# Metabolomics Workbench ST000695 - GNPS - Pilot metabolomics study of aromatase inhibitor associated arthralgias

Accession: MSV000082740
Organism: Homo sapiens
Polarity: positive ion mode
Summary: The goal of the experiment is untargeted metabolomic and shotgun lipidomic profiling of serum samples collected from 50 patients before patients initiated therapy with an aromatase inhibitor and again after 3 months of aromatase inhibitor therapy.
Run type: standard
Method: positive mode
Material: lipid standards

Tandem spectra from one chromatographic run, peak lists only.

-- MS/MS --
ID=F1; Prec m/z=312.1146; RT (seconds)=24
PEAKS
m/z: 87.9821; Int: 29
m/z: 206.0433; Int: 21
m/z: 230.0147; Int: 20
m/z: 230.0806; Int: 35
m/z: 230.0975; Int: 58
m/z: 251.9831; Int: 41
m/z: 252.1738; Int: 12
m/z: 295.1767; Int: 29
m/z: 295.1988; Int: 26
m/z: 312.1112; Int: 100

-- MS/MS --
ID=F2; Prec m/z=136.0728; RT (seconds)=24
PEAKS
m/z: 108.9983; Int: 95
m/z: 109.0072; Int: 95
m/z: 121.0795; Int: 100

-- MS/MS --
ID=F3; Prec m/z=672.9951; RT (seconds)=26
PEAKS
m/z: 262.9814; Int: 36
m/z: 269.0017; Int: 2
m/z: 344.8978; Int: 2
m/z: 344.9846; Int: 100
m/z: 367.0537; Int: 2
m/z: 426.9885; Int: 18
m/z: 508.9896; Int: 67
m/z: 590.9919; Int: 13
m/z: 613.0998; Int: 3
m/z: 672.9976; Int: 68

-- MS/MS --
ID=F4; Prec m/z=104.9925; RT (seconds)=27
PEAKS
m/z: 59.0737; Int: 6
m/z: 60.0818; Int: 7
m/z: 61.0907; Int: 3
m/z: 64.0187; Int: 100
m/z: 77.0448; Int: 6
m/z: 104.9935; Int: 40

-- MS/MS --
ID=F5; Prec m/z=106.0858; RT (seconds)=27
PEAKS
m/z: 55.0444; Int: 2
m/z: 60.0452; Int: 1
m/z: 64.0157; Int: 1
m/z: 65.0208; Int: 2
m/z: 68.0522; Int: 3
m/z: 70.0659; Int: 44
m/z: 70.0918; Int: 2
m/z: 88.0767; Int: 41
m/z: 106.0860; Int: 100

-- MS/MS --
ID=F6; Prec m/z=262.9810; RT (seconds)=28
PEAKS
m/z: 82.9977; Int: 12
m/z: 101.0086; Int: 24
m/z: 104.9929; Int: 76
m/z: 143.0191; Int: 16
m/z: 143.0549; Int: 32
m/z: 164.9241; Int: 14
m/z: 180.9792; Int: 14
m/z: 203.0384; Int: 14
m/z: 222.1211; Int: 9
m/z: 262.9818; Int: 100

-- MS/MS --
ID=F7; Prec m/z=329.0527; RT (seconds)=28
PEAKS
m/z: 59.0605; Int: 2
m/z: 59.0638; Int: 3
m/z: 135.0060; Int: 3
m/z: 162.9236; Int: 2
m/z: 173.0731; Int: 4
m/z: 224.1492; Int: 2
m/z: 229.1028; Int: 9
m/z: 312.1755; Int: 1
m/z: 312.2478; Int: 1
m/z: 329.0548; Int: 100

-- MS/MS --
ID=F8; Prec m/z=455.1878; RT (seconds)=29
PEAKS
m/z: 69.0461; Int: 19
m/z: 101.0600; Int: 4
m/z: 149.0196; Int: 2
m/z: 150.0297; Int: 2
m/z: 195.0341; Int: 2
m/z: 261.1085; Int: 4
m/z: 267.1283; Int: 1
m/z: 274.9317; Int: 3
m/z: 387.1755; Int: 3
m/z: 455.1909; Int: 100

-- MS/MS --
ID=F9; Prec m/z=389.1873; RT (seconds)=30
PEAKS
m/z: 105.0702; Int: 29
m/z: 106.0732; Int: 21
m/z: 107.0767; Int: 8
m/z: 116.9683; Int: 28
m/z: 195.0352; Int: 100
m/z: 292.2809; Int: 3
m/z: 329.0177; Int: 3
m/z: 371.0540; Int: 32
m/z: 372.3137; Int: 4
m/z: 389.1841; Int: 60

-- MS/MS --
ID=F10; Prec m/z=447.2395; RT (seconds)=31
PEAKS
m/z: 59.0625; Int: 30
m/z: 59.0847; Int: 1
m/z: 60.0659; Int: 7
m/z: 105.0683; Int: 1
m/z: 121.0626; Int: 1
m/z: 195.0357; Int: 2
m/z: 387.1920; Int: 1
m/z: 430.1910; Int: 2
m/z: 447.2378; Int: 100

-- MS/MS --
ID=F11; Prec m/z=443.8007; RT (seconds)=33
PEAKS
m/z: 217.9680; Int: 17
m/z: 384.2175; Int: 6
m/z: 426.1172; Int: 6
m/z: 426.3132; Int: 100

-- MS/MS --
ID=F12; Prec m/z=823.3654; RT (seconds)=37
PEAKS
m/z: 409.1630; Int: 19
m/z: 437.1944; Int: 100
m/z: 823.3681; Int: 22
